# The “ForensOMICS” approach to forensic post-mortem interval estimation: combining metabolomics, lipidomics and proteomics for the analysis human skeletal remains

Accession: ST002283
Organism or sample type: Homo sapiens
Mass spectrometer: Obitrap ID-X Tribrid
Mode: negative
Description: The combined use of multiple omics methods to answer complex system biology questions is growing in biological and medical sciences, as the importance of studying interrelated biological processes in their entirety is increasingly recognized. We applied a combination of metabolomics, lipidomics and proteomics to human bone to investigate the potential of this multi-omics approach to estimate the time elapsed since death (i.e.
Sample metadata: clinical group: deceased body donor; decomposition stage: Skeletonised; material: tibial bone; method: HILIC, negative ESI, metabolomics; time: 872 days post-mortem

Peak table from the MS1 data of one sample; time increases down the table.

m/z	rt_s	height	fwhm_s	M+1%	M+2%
535.423	412	4.7e4	6	-	-
619.503	412	2.4e5	6	38	-
646.470	412	6.0e4	6	33	-
616.411	412	5.1e4	5	-	-
607.539	413	1.3e5	6	43	-
801.403	413	9.7e4	9	60	-
869.390	413	6.8e4	6	46	-
807.422	413	6.1e4	8	55	-
593.439	414	1.6e5	6	40	-
714.505	414	2.3e5	6	40	-
920.628	414	1.2e5	5	57	20
593.472	414	7.5e4	7	-	-
692.475	414	6.7e4	4	31	-
614.413	414	6.5e4	5	37	-
624.526	414	6.3e4	5	37	-
563.430	414	6.1e4	5	36	-
597.507	414	5.2e4	3	-	-
937.377	414	4.6e4	8	-	-
697.574	415	2.6e5	7	-	-
452.921	415	1.0e5	7	-	-
547.471	415	1.1e5	14	44	-
639.446	415	5.0e4	5	41	-
446.904	416	1.3e5	7	-	-
706.597	417	1.9e5	6	49	-
798.571	417	1.6e5	6	51	19
696.568	417	1.5e5	5	-	-
1042.239	417	1.3e5	4	79	75
1017.219	417	1.2e5	5	68	41
723.587	417	1.1e5	5	48	-
1015.220	417	1.0e5	5	95	-
514.891	417	9.8e4	6	-	-
520.908	417	6.2e4	6	-	-
582.878	417	5.2e4	6	-	-
829.566	417	3.2e5	5	46	15
562.517	417	5.8e4	5	39	-
720.408	417	5.1e4	9	-	-
508.874	417	4.7e4	6	-	-
965.540	417	4.7e4	5	-	-
740.521	418	1.5e5	6	42	-
897.552	418	1.2e5	4	43	-
751.549	418	5.1e4	5	73	-
834.440	419	4.4e4	17	-	-
1096.980	419	1.8e5	6	100	60
749.425	419	5.9e4	18	35	-
1127.993	419	5.1e4	6	-	-
755.420	419	5.0e4	10	-	-
662.414	419	5.0e4	8	-	-
689.430	419	4.8e4	10	-	-
823.406	419	4.6e4	6	-	-
965.798	420	3.3e5	7	89	-
746.537	420	2.6e5	6	71	37
860.622	420	2.4e5	8	-	-
760.435	420	1.2e5	8	-	-
818.576	420	1.1e5	7	58	-
699.468	420	8.5e4	6	-	-
688.435	420	6.6e4	8	-	-
771.560	420	6.6e4	6	-	-
935.806	420	6.5e4	6	72	-
657.474	420	5.7e4	6	52	-
788.585	420	4.8e4	6	59	-
675.467	420	1.9e5	6	58	23
624.481	420	1.5e5	5	43	-
896.765	420	7.3e4	7	29	-
606.322	420	6.9e4	72	51	-
633.555	421	3.2e5	8	41	12
599.461	421	2.3e5	5	46	9
619.445	421	1.7e5	6	47	30
743.454	421	1.1e5	7	57	-
659.461	421	8.2e4	6	47	-
681.438	421	6.6e4	5	-	-
647.567	421	6.3e4	12	-	-
699.522	421	5.3e4	6	-	-
968.805	421	4.8e4	6	-	-
759.431	421	2.8e5	8	-	-
765.448	421	1.5e5	9	46	-
646.465	421	6.1e4	6	-	-
687.432	422	1.4e5	9	-	-
650.545	422	1.2e5	9	-	-
557.747	422	9.3e4	5	-	-
1010.850	422	9.2e4	7	-	-
565.264	422	8.6e4	5	-	-
709.417	422	5.0e4	7	61	57
698.464	423	2.8e5	8	-	-
895.763	423	2.3e5	6	-	-
827.418	423	1.8e5	11	46	-
861.625	423	1.5e5	8	49	-
967.803	423	1.3e5	6	-	-
775.594	423	7.5e4	9	39	-
1117.934	423	7.0e4	6	71	61
896.409	423	4.5e4	18	-	-
577.481	424	2.8e5	6	45	10
675.387	424	1.2e5	15	46	-
833.436	424	9.4e4	10	-	-
901.422	424	5.2e4	11	52	-
1122.996	425	2.9e5	4	-	-
674.495	425	1.1e5	4	60	-
562.516	425	9.3e4	4	-	-
1174.885	425	8.3e4	4	67	-
772.571	425	5.3e4	2	-	-
661.411	425	1.0e5	9	-	-
